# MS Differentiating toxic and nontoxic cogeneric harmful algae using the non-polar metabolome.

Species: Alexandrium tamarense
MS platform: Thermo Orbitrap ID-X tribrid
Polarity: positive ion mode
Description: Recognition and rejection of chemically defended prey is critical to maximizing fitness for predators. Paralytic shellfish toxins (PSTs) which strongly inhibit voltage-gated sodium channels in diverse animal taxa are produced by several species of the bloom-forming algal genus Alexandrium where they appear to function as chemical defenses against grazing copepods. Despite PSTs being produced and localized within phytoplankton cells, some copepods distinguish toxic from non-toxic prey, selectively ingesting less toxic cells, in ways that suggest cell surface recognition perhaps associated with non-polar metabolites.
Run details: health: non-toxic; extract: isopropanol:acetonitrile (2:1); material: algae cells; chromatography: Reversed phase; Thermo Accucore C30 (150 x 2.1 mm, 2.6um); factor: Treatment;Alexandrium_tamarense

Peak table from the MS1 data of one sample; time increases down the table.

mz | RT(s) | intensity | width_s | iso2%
998.817 | 441 | 2.6e6 | 4 | -
843.706 | 441 | 5.1e5 | 6 | -
919.679 | 441 | 3.2e6 | 4 | 24
892.739 | 441 | 2.4e6 | 3 | -
1018.828 | 441 | 1.5e6 | 3 | 20
1327.063 | 441 | 1.5e6 | 5 | 46
970.786 | 441 | 3.9e5 | 3 | -
906.755 | 441 | 3.8e5 | 4 | -
876.708 | 442 | 2.2e6 | 4 | 22
817.710 | 442 | 6.5e5 | 2 | -
1767.356 | 442 | 5.7e5 | 4 | -
715.545 | 442 | 5.2e5 | 4 | -
1712.385 | 442 | 4.5e5 | 4 | -
885.637 | 442 | 4.5e5 | 3 | -
1510.153 | 442 | 9.6e5 | 3 | 46
770.666 | 442 | 7.1e5 | 4 | -
711.571 | 442 | 6.0e5 | 6 | -
1717.340 | 442 | 5.1e5 | 3 | -
812.692 | 442 | 4.5e5 | 3 | -
942.756 | 443 | 1.3e6 | 3 | -
798.676 | 443 | 8.7e5 | 3 | -
819.648 | 443 | 7.6e5 | 3 | -
748.660 | 443 | 6.3e5 | 6 | -
1473.184 | 443 | 5.2e5 | 4 | 73
1640.305 | 443 | 4.1e5 | 2 | -
946.843 | 443 | 3.9e5 | 4 | -
801.680 | 443 | 3.9e5 | 7 | -
872.770 | 443 | 3.7e6 | 3 | 22
1066.786 | 443 | 2.2e6 | 3 | 33
1454.999 | 443 | 1.2e6 | 3 | 53
884.771 | 443 | 1.2e6 | 4 | -
898.786 | 443 | 7.4e5 | 4 | -
1617.309 | 443 | 4.7e5 | 2 | -
844.739 | 443 | 4.6e5 | 6 | -
882.776 | 443 | 4.0e5 | 4 | -
846.719 | 443 | 3.8e5 | 3 | -
978.755 | 444 | 1.6e6 | 4 | 27
1611.350 | 444 | 7.1e5 | 2 | -
971.710 | 444 | 6.1e5 | 7 | -
661.556 | 444 | 5.3e5 | 4 | -
879.726 | 444 | 4.6e5 | 2 | -
782.645 | 444 | 4.2e5 | 3 | -
1042.786 | 444 | 2.8e6 | 4 | -
1718.352 | 444 | 1.0e6 | 3 | 91
1666.321 | 444 | 5.0e5 | 3 | -
1713.397 | 445 | 3.5e6 | 3 | 81
867.718 | 445 | 3.0e6 | 9 | -
918.738 | 445 | 2.1e6 | 2 | -
911.652 | 445 | 1.0e6 | 4 | -
932.771 | 445 | 9.2e5 | 3 | -
1687.381 | 445 | 8.8e5 | 5 | 65
1661.365 | 445 | 8.2e5 | 3 | -
931.750 | 445 | 8.0e5 | 4 | -
1427.001 | 445 | 7.5e5 | 4 | 56
1743.356 | 445 | 6.5e5 | 6 | -
1645.127 | 445 | 4.4e5 | 2 | -
1768.368 | 446 | 1.5e6 | 4 | 66
896.770 | 446 | 1.3e6 | 6 | -
862.750 | 446 | 1.2e6 | 6 | -
545.457 | 446 | 8.5e5 | 3 | -
946.786 | 446 | 2.6e6 | 5 | -
1737.397 | 446 | 2.4e6 | 3 | 65
173.448 | 446 | 1.4e6 | 6 | -
1505.015 | 446 | 6.7e5 | 3 | -
1507.157 | 446 | 6.6e5 | 6 | -
932.828 | 446 | 4.6e5 | 7 | -
1813.428 | 447 | 3.1e6 | 4 | 99
1787.412 | 447 | 2.2e6 | 3 | 85
1378.384 | 447 | 1.5e6 | 3 | 60
1818.384 | 447 | 9.6e5 | 3 | 72
1792.367 | 447 | 5.8e5 | 3 | 81
963.666 | 447 | 4.5e5 | 6 | -
852.708 | 447 | 2.5e6 | 5 | 17
972.801 | 447 | 2.3e6 | 3 | -
929.743 | 447 | 1.3e6 | 5 | -
1216.386 | 447 | 1.2e6 | 3 | 60
996.802 | 447 | 1.1e6 | 3 | -
1863.444 | 447 | 1.0e6 | 3 | 98
1377.383 | 447 | 9.8e5 | 3 | -
776.677 | 447 | 7.0e5 | 5 | -
777.680 | 447 | 6.3e5 | 4 | -
1761.397 | 447 | 6.0e5 | 3 | -
712.645 | 447 | 6.0e5 | 5 | -
894.667 | 447 | 5.8e5 | 4 | -
948.765 | 447 | 5.1e5 | 4 | -
1379.405 | 447 | 4.4e5 | 3 | -
1013.682 | 447 | 3.9e5 | 3 | -
958.786 | 448 | 2.7e6 | 3 | -
919.679 | 448 | 2.3e6 | 4 | -
826.692 | 448 | 1.6e6 | 4 | -
1036.833 | 448 | 1.4e6 | 3 | 35
827.696 | 448 | 1.4e6 | 4 | -
1837.428 | 448 | 1.3e6 | 3 | 91
1050.848 | 448 | 1.1e6 | 3 | 33
1487.200 | 448 | 6.0e5 | 4 | -
889.769 | 448 | 4.9e5 | 2 | -
1508.161 | 448 | 4.9e5 | 5 | -
1812.415 | 448 | 4.6e5 | 4 | -
1449.173 | 448 | 1.0e6 | 3 | -
1544.093 | 448 | 8.0e5 | 4 | -
969.763 | 449 | 8.1e5 | 6 | -
1866.459 | 449 | 7.8e5 | 4 | -
815.547 | 449 | 6.1e5 | 4 | -
811.701 | 449 | 5.2e5 | 2 | -
1068.802 | 449 | 2.8e6 | 3 | 36
1026.849 | 449 | 2.5e6 | 3 | 36
1431.000 | 449 | 2.0e6 | 4 | 52
1409.939 | 449 | 1.0e6 | 4 | 89
810.698 | 449 | 5.1e5 | 3 | -
1062.849 | 450 | 3.8e6 | 3 | 30
947.710 | 450 | 2.4e6 | 3 | -
1076.864 | 450 | 2.4e6 | 3 | 42
998.729 | 450 | 2.1e6 | 3 | -
970.786 | 450 | 1.5e6 | 4 | -
816.699 | 450 | 1.4e6 | 4 | -
738.661 | 450 | 1.1e6 | 4 | -
1106.838 | 450 | 7.4e5 | 6 | -
997.726 | 451 | 2.0e6 | 3 | -
764.677 | 451 | 2.0e6 | 4 | -
1020.802 | 451 | 1.6e6 | 3 | 26
734.588 | 451 | 1.2e6 | 3 | -
802.692 | 451 | 1.0e6 | 4 | -
1431.921 | 451 | 4.5e5 | 4 | 44
1407.126 | 451 | 4.4e5 | 4 | -
834.755 | 451 | 4.1e5 | 2 | -
717.561 | 451 | 4.0e5 | 3 | -
922.786 | 451 | 1.0e6 | 5 | -
1591.175 | 451 | 8.0e5 | 4 | 80
894.755 | 452 | 3.8e6 | 4 | -
836.749 | 452 | 9.2e5 | 3 | -
908.771 | 452 | 7.1e5 | 6 | -
279.159 | 452 | 7.0e5 | 13 | -
923.854 | 452 | 5.2e5 | 4 | -
887.653 | 452 | 4.6e5 | 3 | -
1715.412 | 452 | 1.5e6 | 6 | -
1721.371 | 452 | 8.0e5 | 3 | -
1444.062 | 452 | 7.2e5 | 3 | -
458.420 | 452 | 6.6e5 | 7 | -
1408.129 | 452 | 5.2e5 | 4 | -
1765.428 | 453 | 1.7e6 | 4 | 92
1791.442 | 453 | 7.6e5 | 4 | 82
1770.384 | 453 | 7.6e5 | 4 | -
937.668 | 453 | 7.0e5 | 2 | -
910.750 | 453 | 5.5e5 | 3 | -
1843.466 | 453 | 5.5e5 | 4 | -
935.847 | 453 | 4.1e5 | 4 | -
945.774 | 453 | 2.4e6 | 4 | -
944.772 | 453 | 1.8e6 | 3 | -
864.766 | 453 | 1.3e6 | 4 | -
1815.443 | 453 | 1.1e6 | 3 | -
1820.399 | 453 | 5.2e5 | 3 | -
886.785 | 454 | 2.0e6 | 2 | -
1639.380 | 454 | 2.0e6 | 4 | 54
980.770 | 454 | 1.1e6 | 3 | -
900.799 | 454 | 1.0e6 | 3 | -
1290.405 | 454 | 8.0e5 | 3 | -
1470.077 | 454 | 6.9e5 | 5 | -
1501.215 | 454 | 6.4e5 | 4 | 83
1045.805 | 454 | 4.2e5 | 5 | -
989.682 | 454 | 3.8e5 | 3 | -
904.739 | 454 | 2.9e6 | 5 | -
1689.397 | 454 | 2.8e6 | 3 | 61
1451.402 | 454 | 1.4e6 | 4 | -
846.755 | 454 | 1.4e6 | 4 | -
848.734 | 454 | 1.2e6 | 3 | -
849.737 | 454 | 1.1e6 | 3 | -
1739.412 | 454 | 1.1e6 | 3 | 70
1291.406 | 454 | 1.1e6 | 3 | 52
821.662 | 454 | 7.3e5 | 3 | -
1644.335 | 454 | 7.2e5 | 4 | 72
832.739 | 454 | 5.6e5 | 3 | -
1606.194 | 454 | 5.3e5 | 5 | -
1108.854 | 454 | 5.0e5 | 12 | -
1495.470 | 454 | 4.9e5 | 4 | -
811.622 | 454 | 4.5e5 | 6 | -
881.733 | 454 | 3.9e5 | 4 | -
1613.366 | 455 | 3.5e6 | 3 | 53
1563.350 | 455 | 2.7e6 | 3 | 37
828.708 | 455 | 1.2e6 | 8 | -
1694.352 | 455 | 1.1e6 | 4 | 61
1568.305 | 455 | 9.7e5 | 3 | 100
495.441 | 455 | 8.2e5 | 4 | -
545.456 | 455 | 8.1e5 | 4 | -
1587.351 | 455 | 8.0e5 | 3 | 80
831.719 | 455 | 5.1e5 | 4 | -
436.342 | 455 | 4.9e5 | 16 | -
1713.396 | 455 | 4.8e5 | 2 | -
1744.367 | 455 | 3.9e5 | 3 | 102
884.770 | 455 | 3.7e6 | 4 | -
898.786 | 455 | 3.0e6 | 4 | -
1094.817 | 455 | 1.7e6 | 4 | 34
1663.381 | 455 | 1.4e6 | 3 | -
1618.321 | 455 | 1.2e6 | 3 | 82
898.750 | 455 | 9.9e5 | 4 | -
1637.366 | 455 | 7.5e5 | 2 | -
861.637 | 455 | 5.9e5 | 3 | -
1592.305 | 455 | 4.4e5 | 3 | -
1476.204 | 455 | 3.8e5 | 4 | -
868.739 | 456 | 2.7e6 | 3 | -
954.755 | 456 | 1.8e6 | 6 | -
819.647 | 456 | 1.6e6 | 4 | -
896.771 | 456 | 8.2e5 | 5 | -
1668.337 | 456 | 8.1e5 | 3 | -
1605.190 | 456 | 8.0e5 | 3 | -
803.696 | 456 | 6.6e5 | 8 | -
1433.149 | 456 | 6.3e5 | 7 | -
882.754 | 456 | 4.3e5 | 5 | -
1607.196 | 456 | 4.2e5 | 4 | -
726.661 | 457 | 5.6e5 | 3 | -
1558.129 | 457 | 5.5e5 | 4 | 60
1665.394 | 457 | 1.7e6 | 4 | 68
995.789 | 457 | 1.4e6 | 4 | -
1459.169 | 457 | 6.4e5 | 4 | 53
1405.017 | 457 | 6.1e5 | 4 | 57
870.755 | 458 | 3.4e6 | 4 | -
1669.419 | 458 | 7.0e5 | 2 | -
1720.367 | 458 | 5.6e5 | 8 | -
900.744 | 458 | 4.6e5 | 4 | -
823.823 | 458 | 4.5e5 | 4 | -
1717.427 | 458 | 2.1e6 | 4 | -
872.761 | 458 | 9.9e5 | 3 | -
1722.383 | 458 | 9.9e5 | 6 | 95
1742.432 | 458 | 8.5e5 | 6 | -
934.786 | 458 | 5.7e5 | 4 | -
736.718 | 458 | 5.2e5 | 3 | -
1767.444 | 459 | 2.9e6 | 3 | 71
948.802 | 459 | 1.4e6 | 4 | -
1772.399 | 459 | 1.1e6 | 3 | -
1817.460 | 459 | 1.0e6 | 4 | -
1672.176 | 459 | 7.2e5 | 4 | 54
1747.387 | 459 | 4.7e5 | 5 | -
965.682 | 459 | 4.3e5 | 3 | -
1490.219 | 459 | 4.1e5 | 2 | -
1434.151 | 459 | 3.9e5 | 7 | -
1026.849 | 459 | 3.6e6 | 3 | 24
971.789 | 459 | 1.3e6 | 4 | -
1515.232 | 459 | 9.4e5 | 3 | 33
1038.848 | 459 | 8.6e5 | 4 | -
913.668 | 459 | 7.0e5 | 4 | 42
1822.415 | 459 | 5.6e5 | 3 | -
846.736 | 459 | 5.5e5 | 6 | -
1159.873 | 459 | 4.1e5 | 6 | -
1020.802 | 460 | 1.1e6 | 4 | -
970.787 | 460 | 9.6e5 | 4 | -
1120.833 | 460 | 2.2e6 | 4 | 37
772.649 | 460 | 2.0e6 | 4 | -
930.755 | 460 | 1.1e6 | 4 | 24
778.692 | 460 | 7.3e5 | 5 | -
1569.489 | 460 | 4.8e5 | 3 | -
777.604 | 460 | 4.4e5 | 3 | -
1697.372 | 461 | 8.5e5 | 2 | 34
1692.413 | 461 | 8.2e5 | 10 | -
1646.352 | 461 | 7.4e5 | 3 | 68
1364.424 | 461 | 5.6e5 | 4 | -
448.327 | 461 | 4.4e5 | 2 | -
1541.435 | 461 | 3.8e5 | 3 | -
845.743 | 462 | 1.7e6 | 4 | -
854.724 | 462 | 1.6e6 | 11 | -
1641.397 | 462 | 1.1e6 | 3 | -
1525.421 | 462 | 9.5e5 | 3 | -
1365.425 | 462 | 9.1e5 | 4 | 59
1573.150 | 462 | 6.7e5 | 2 | -
837.638 | 462 | 4.6e5 | 3 | -
1572.124 | 462 | 1.7e6 | 3 | 50
1132.854 | 462 | 1.7e6 | 7 | -
1697.053 | 462 | 1.3e6 | 3 | 72
1615.382 | 462 | 1.1e6 | 3 | 78
872.771 | 462 | 9.6e5 | 4 | -
1433.015 | 462 | 9.0e5 | 2 | -
1473.185 | 462 | 8.0e5 | 3 | 50
1570.489 | 462 | 6.6e5 | 3 | -
829.711 | 462 | 6.4e5 | 3 | -
1672.367 | 462 | 5.9e5 | 3 | -
890.781 | 462 | 5.3e5 | 4 | -
858.755 | 462 | 5.2e5 | 3 | -
1667.413 | 463 | 1.5e6 | 3 | 81
1743.443 | 463 | 1.1e6 | 6 | -
1693.425 | 463 | 9.0e5 | 8 | -
949.726 | 463 | 6.1e5 | 9 | -
1725.398 | 463 | 5.6e5 | 2 | -
1749.402 | 463 | 4.5e5 | 2 | -
896.770 | 463 | 3.6e6 | 3 | -
1717.428 | 463 | 2.3e6 | 3 | 87
1793.460 | 463 | 9.0e5 | 5 | -
1774.414 | 463 | 8.9e5 | 3 | 93
974.817 | 464 | 3.1e6 | 4 | -
1744.448 | 464 | 2.0e6 | 3 | -
804.708 | 464 | 1.7e6 | 4 | -
1824.431 | 464 | 1.4e6 | 7 | -
1029.867 | 464 | 1.2e6 | 6 | -
573.488 | 464 | 1.1e6 | 3 | -
902.760 | 464 | 7.6e5 | 2 | -
1111.873 | 464 | 6.4e5 | 8 | -
909.766 | 464 | 5.8e5 | 6 | -
1844.479 | 464 | 5.5e5 | 6 | -
910.888 | 464 | 4.2e5 | 3 | -
874.786 | 464 | 3.9e5 | 4 | -
1014.848 | 464 | 3.3e6 | 4 | 25
997.794 | 464 | 1.6e6 | 4 | -
959.781 | 464 | 1.2e6 | 3 | -
1767.444 | 464 | 9.7e5 | 3 | -
1643.405 | 464 | 6.8e5 | 4 | -
645.488 | 464 | 4.6e5 | 3 | -
1845.490 | 465 | 1.9e6 | 3 | 79
173.448 | 465 | 1.7e6 | 6 | -
924.801 | 465 | 1.4e6 | 6 | -
830.724 | 465 | 1.0e6 | 4 | -
960.802 | 465 | 1.0e6 | 5 | -
1010.817 | 465 | 7.3e5 | 4 | -
850.786 | 465 | 7.3e5 | 6 | -
1850.628 | 465 | 3.8e5 | 4 | -
1919.506 | 465 | 3.3e6 | 4 | 104
810.755 | 465 | 3.1e6 | 4 | 19
1028.864 | 465 | 1.9e6 | 6 | -
1895.506 | 465 | 1.8e6 | 4 | 81
880.739 | 465 | 1.8e6 | 10 | -
836.770 | 465 | 1.7e6 | 6 | -
824.770 | 465 | 1.6e6 | 5 | -
957.774 | 465 | 1.6e6 | 4 | -
1136.876 | 465 | 9.4e5 | 7 | -
1009.797 | 465 | 9.1e5 | 3 | -
989.699 | 465 | 7.9e5 | 6 | -
955.843 | 465 | 6.1e5 | 6 | -
940.687 | 465 | 4.6e5 | 7 | -
1064.864 | 466 | 3.6e6 | 4 | 42
1078.880 | 466 | 2.1e6 | 4 | -
1024.833 | 466 | 1.7e6 | 4 | -
956.771 | 466 | 1.5e6 | 5 | -
1110.869 | 466 | 8.8e5 | 7 | -
1945.521 | 466 | 8.1e5 | 3 | -
623.504 | 466 | 6.4e5 | 4 | -
1022.818 | 466 | 6.2e5 | 4 | -
1030.871 | 466 | 5.7e5 | 6 | -
1435.157 | 466 | 1.3e6 | 4 | 38
672.596 | 466 | 1.1e6 | 4 | -
1147.852 | 466 | 6.6e5 | 3 | -
982.785 | 466 | 5.9e5 | 4 | -
1139.825 | 466 | 5.2e5 | 6 | -
745.632 | 466 | 5.1e5 | 5 | -
933.774 | 466 | 4.6e5 | 10 | -
881.743 | 467 | 1.1e6 | 6 | -
1874.446 | 467 | 9.6e5 | 5 | -
1472.092 | 467 | 8.4e5 | 4 | 59
986.817 | 467 | 7.5e5 | 4 | -
939.684 | 467 | 6.4e5 | 7 | -
1204.947 | 467 | 5.9e5 | 2 | -
1000.833 | 467 | 5.9e5 | 4 | -
1924.462 | 467 | 5.6e5 | 4 | 99
990.703 | 467 | 5.6e5 | 3 | -
1146.849 | 467 | 5.1e5 | 4 | -
849.774 | 467 | 4.6e5 | 3 | -
1134.870 | 468 | 3.2e6 | 7 | -
1498.109 | 468 | 1.8e6 | 4 | 38
1694.430 | 468 | 8.2e5 | 9 | -
856.739 | 468 | 7.6e5 | 2 | -
1623.037 | 468 | 1.5e6 | 6 | 97
926.817 | 468 | 1.4e6 | 5 | -
1439.444 | 468 | 1.2e6 | 3 | -
999.741 | 468 | 9.1e5 | 7 | -
458.420 | 468 | 6.6e5 | 9 | -
1438.443 | 468 | 6.4e5 | 3 | -
1748.400 | 468 | 4.5e5 | 3 | -
547.472 | 468 | 3.9e5 | 5 | -
820.739 | 469 | 2.3e6 | 4 | 15
1597.022 | 469 | 1.0e6 | 5 | 58
1441.442 | 469 | 7.1e5 | 4 | -
848.771 | 469 | 6.7e5 | 4 | -
1643.508 | 469 | 6.6e5 | 3 | -
1698.384 | 469 | 4.3e5 | 3 | -
492.405 | 469 | 2.0e6 | 7 | -
1161.889 | 469 | 8.4e5 | 11 | -
1025.757 | 469 | 8.4e5 | 4 | -
1599.440 | 469 | 8.3e5 | 3 | -
1573.341 | 469 | 5.3e5 | 2 | -
1421.038 | 469 | 4.1e5 | 4 | -
834.755 | 469 | 3.8e5 | 2 | -
847.679 | 470 | 1.1e6 | 5 | -
1090.880 | 470 | 6.7e5 | 3 | -
1104.896 | 470 | 6.0e5 | 3 | -
932.771 | 470 | 5.9e5 | 11 | -
464.373 | 470 | 3.9e5 | 6 | -
1046.818 | 470 | 1.0e6 | 4 | -
1487.200 | 470 | 7.1e5 | 3 | 47
436.342 | 470 | 6.2e5 | 6 | -
413.266 | 470 | 5.4e5 | 4 | -
831.727 | 470 | 4.9e5 | 13 | -
1142.844 | 470 | 4.1e5 | 3 | -
1586.161 | 471 | 2.1e6 | 3 | 51
856.739 | 471 | 1.4e6 | 6 | -
1462.188 | 471 | 4.8e5 | 4 | -
1148.864 | 471 | 3.1e6 | 4 | 39
925.726 | 471 | 1.9e6 | 3 | 19
975.741 | 471 | 1.6e6 | 4 | 28
1004.864 | 471 | 1.2e6 | 3 | 33
1054.880 | 471 | 1.0e6 | 6 | -
904.776 | 471 | 6.9e5 | 4 | -
905.779 | 471 | 6.6e5 | 3 | -
948.802 | 471 | 5.6e5 | 3 | -
866.781 | 471 | 5.1e5 | 3 | -
998.818 | 471 | 4.9e5 | 6 | -
